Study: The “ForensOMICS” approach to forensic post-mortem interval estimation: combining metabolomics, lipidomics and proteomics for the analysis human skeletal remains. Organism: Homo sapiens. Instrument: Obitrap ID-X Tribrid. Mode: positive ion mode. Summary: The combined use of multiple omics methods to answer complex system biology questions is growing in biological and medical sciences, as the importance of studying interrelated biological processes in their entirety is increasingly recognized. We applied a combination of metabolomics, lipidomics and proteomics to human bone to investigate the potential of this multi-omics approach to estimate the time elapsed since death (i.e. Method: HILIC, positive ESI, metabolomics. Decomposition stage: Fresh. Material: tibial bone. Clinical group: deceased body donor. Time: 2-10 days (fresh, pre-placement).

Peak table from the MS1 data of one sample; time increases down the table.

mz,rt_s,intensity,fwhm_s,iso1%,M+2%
278.147,158,9.0e4,3,-,-
280.165,158,8.7e4,3,-,-
562.342,158,8.5e4,8,-,-
407.190,158,8.3e4,2,-,-
307.164,158,8.1e4,3,-,-
386.239,158,8.1e4,14,-,-
260.123,158,7.8e4,2,-,-
364.148,158,7.6e4,3,-,-
606.368,158,6.9e4,5,-,-
277.104,158,6.3e4,2,-,-
169.097,158,5.7e4,2,-,-
645.966,159,3.2e5,23,-,-
581.149,159,3.0e5,4,-,-
569.313,159,2.9e5,2,-,-
365.157,159,2.5e5,2,-,-
688.227,159,2.5e5,2,-,-
752.188,159,2.5e5,3,-,-
453.209,159,2.4e5,3,-,-
296.103,159,2.2e5,3,-,-
409.183,159,2.2e5,3,-,-
754.185,159,2.0e5,2,-,-
233.078,159,1.9e5,3,-,-
329.315,159,1.8e5,4,-,-
494.112,159,1.7e5,4,-,-
553.118,159,1.6e5,3,-,-
772.613,159,1.6e5,5,-,-
541.262,159,1.6e5,3,-,-
317.258,159,1.6e5,3,-,-
459.279,159,1.5e5,3,-,-
328.232,159,1.5e5,2,-,-
613.339,159,1.5e5,2,-,-
252.131,159,1.4e5,3,-,-
798.499,159,1.3e5,5,-,-
497.235,159,1.2e5,2,-,-
640.534,159,1.2e5,13,-,-
401.239,159,1.1e5,5,-,-
474.290,159,1.1e5,4,-,-
788.607,159,1.1e5,5,-,-
905.694,159,1.1e5,23,-,-
612.504,159,1.0e5,5,-,-
363.163,159,1.0e5,4,-,-
861.668,159,1.0e5,8,-,-
518.316,159,1.0e5,6,-,-
337.185,159,9.8e4,2,-,-
682.997,159,9.5e4,6,-,-
964.712,159,9.3e4,22,-,-
107.070,159,8.7e4,2,-,-
394.352,159,8.6e4,19,-,-
400.255,159,8.5e4,4,-,-
364.186,159,8.4e4,6,-,-
139.086,159,8.4e4,7,-,-
374.181,159,8.3e4,2,-,-
993.747,159,8.0e4,23,-,-
650.392,159,8.0e4,5,-,-
298.139,159,7.6e4,14,-,-
111.055,159,7.0e4,3,-,-
137.071,159,6.7e4,2,-,-
328.149,159,5.9e4,5,-,-
690.995,159,5.5e4,5,-,-
379.249,159,2.6e5,5,-,-
370.735,159,1.9e5,3,-,-
298.175,159,8.9e4,6,-,-
259.128,159,8.6e4,3,-,-
115.086,159,8.5e4,2,-,-
157.170,160,2.0e5,3,-,-
146.060,160,1.8e5,3,-,-
583.147,160,1.2e5,4,-,-
517.188,160,6.8e4,2,-,-
337.147,160,5.3e4,5,-,-
290.268,161,3.1e5,3,-,-
392.749,161,2.4e5,4,51,-
414.762,161,1.5e5,3,-,-
132.102,161,1.0e5,9,-,-
828.514,161,3.0e5,4,56,-
872.540,161,2.6e5,3,40,-
274.273,161,2.2e5,4,-,-
601.281,161,2.2e5,2,-,-
665.243,161,1.5e5,2,-,-
340.209,161,1.3e5,5,-,-
436.774,161,8.8e4,4,-,-
301.186,161,8.4e4,4,-,-
357.176,161,6.0e4,3,-,-
143.081,161,5.6e4,4,-,-
294.142,161,4.9e4,4,-,-
516.300,162,2.6e5,3,30,-
301.284,162,2.1e5,4,-,-
300.216,162,2.0e5,5,22,-
916.566,162,1.8e5,3,43,-
472.275,162,1.6e5,4,-,-
201.196,162,1.3e5,2,-,-
316.186,162,1.2e5,6,-,-
309.180,162,1.2e5,5,-,-
596.508,162,9.1e4,18,-,-
277.190,162,9.1e4,3,-,-
424.219,162,8.8e4,2,-,-
342.212,162,7.8e4,2,-,-
282.206,162,7.5e4,9,-,-
429.213,162,6.3e4,3,-,-
597.750,162,6.3e4,8,-,-
866.096,162,5.9e4,2,-,-
961.595,162,5.7e4,3,-,-
921.689,162,5.5e4,6,-,-
324.116,162,5.5e4,3,-,-
582.704,162,5.3e4,5,-,-
215.102,162,5.3e4,3,-,-
379.159,162,5.2e4,3,-,-
815.076,162,5.1e4,5,-,-
732.960,162,4.9e4,5,-,-
736.431,162,2.9e5,5,37,-
197.128,162,2.3e5,7,-,-
225.123,162,2.0e5,3,-,-
242.149,162,1.1e5,3,-,-
265.115,162,7.8e4,5,-,-
780.457,163,2.0e5,5,40,-
188.200,163,1.5e5,3,-,-
399.246,163,1.4e5,2,-,-
115.050,163,8.9e4,3,-,-
390.733,163,5.1e4,3,-,-
253.116,163,5.1e4,5,-,-
211.068,163,1.4e5,3,-,-
182.190,163,1.0e5,3,-,-
159.076,163,9.5e4,3,-,-
189.086,163,7.0e4,3,-,-
138.066,163,6.2e4,5,-,-
357.238,163,5.9e4,3,-,-
279.231,163,4.8e4,11,-,-
110.060,163,4.8e4,6,-,-
421.259,164,1.5e5,4,-,-
443.272,165,1.4e5,3,60,-
198.127,165,1.1e5,3,-,-
144.065,165,1.0e5,5,-,-
824.483,165,9.8e4,3,-,-
352.147,165,8.5e4,3,-,-
172.060,165,6.0e4,3,-,-
362.137,165,5.7e4,3,-,-
280.190,165,4.8e4,3,-,-
257.149,165,1.8e5,6,-,-
255.133,165,1.5e5,3,-,-
465.285,165,1.3e5,4,43,-
388.219,165,1.2e5,2,-,-
622.896,165,9.9e4,7,-,-
375.224,165,8.3e4,3,-,-
369.275,165,8.3e4,4,-,-
487.298,165,7.4e4,3,-,-
155.154,165,7.0e4,3,-,-
442.229,165,6.7e4,3,-,-
144.174,165,6.3e4,2,-,-
524.707,165,6.2e4,4,-,-
286.175,165,6.2e4,3,-,-
318.950,165,6.0e4,3,-,-
506.392,165,5.9e4,9,-,-
833.636,165,5.3e4,7,-,-
665.796,165,5.2e4,6,-,-
280.165,165,5.0e4,4,-,-
655.078,165,4.8e4,6,-,-
170.969,166,1.4e5,5,-,-
251.185,166,6.7e4,12,-,-
279.158,166,4.9e4,32,-,-
227.138,166,9.8e4,6,-,-
220.096,167,1.1e5,5,-,-
120.080,167,6.2e4,3,-,-
331.161,167,5.0e4,4,-,-
355.259,167,1.4e5,5,-,-
173.092,167,5.0e4,6,-,-
185.128,168,2.0e5,3,-,-
449.624,168,7.3e4,5,80,-
167.106,168,7.2e4,7,-,-
166.086,168,6.7e4,6,-,-
427.389,169,1.3e5,4,-,-
285.228,169,7.4e4,4,-,-
710.948,169,1.2e5,6,-,-
357.176,169,1.1e5,4,-,-
458.623,169,7.2e4,7,-,-
242.113,169,6.6e4,6,-,-
290.207,169,5.4e4,5,-,-
416.214,169,5.2e4,5,-,-
379.159,170,1.0e5,3,-,-
169.097,170,4.8e4,6,-,-
473.299,170,1.0e5,7,63,-
226.011,170,8.4e4,3,-,-
197.092,170,6.0e4,8,-,-
271.164,170,5.6e4,5,-,-
295.226,170,5.6e4,5,-,-
663.453,170,5.5e4,15,49,-
278.174,170,5.2e4,7,-,-
410.171,171,2.9e5,4,27,-
250.116,171,9.4e4,7,-,-
116.070,171,7.5e4,11,-,-
487.974,171,7.4e4,5,-,-
228.120,171,5.6e4,4,-,-
242.149,171,5.3e4,5,-,-
380.337,171,4.8e4,8,-,-
341.243,171,1.4e5,4,-,-
210.123,171,8.0e4,6,-,-
441.234,171,7.2e4,7,-,-
463.216,171,5.1e4,6,-,-
507.244,172,1.4e5,4,-,-
212.102,172,5.4e4,3,-,-
228.134,173,2.4e5,6,-,-
204.122,173,1.6e5,5,-,-
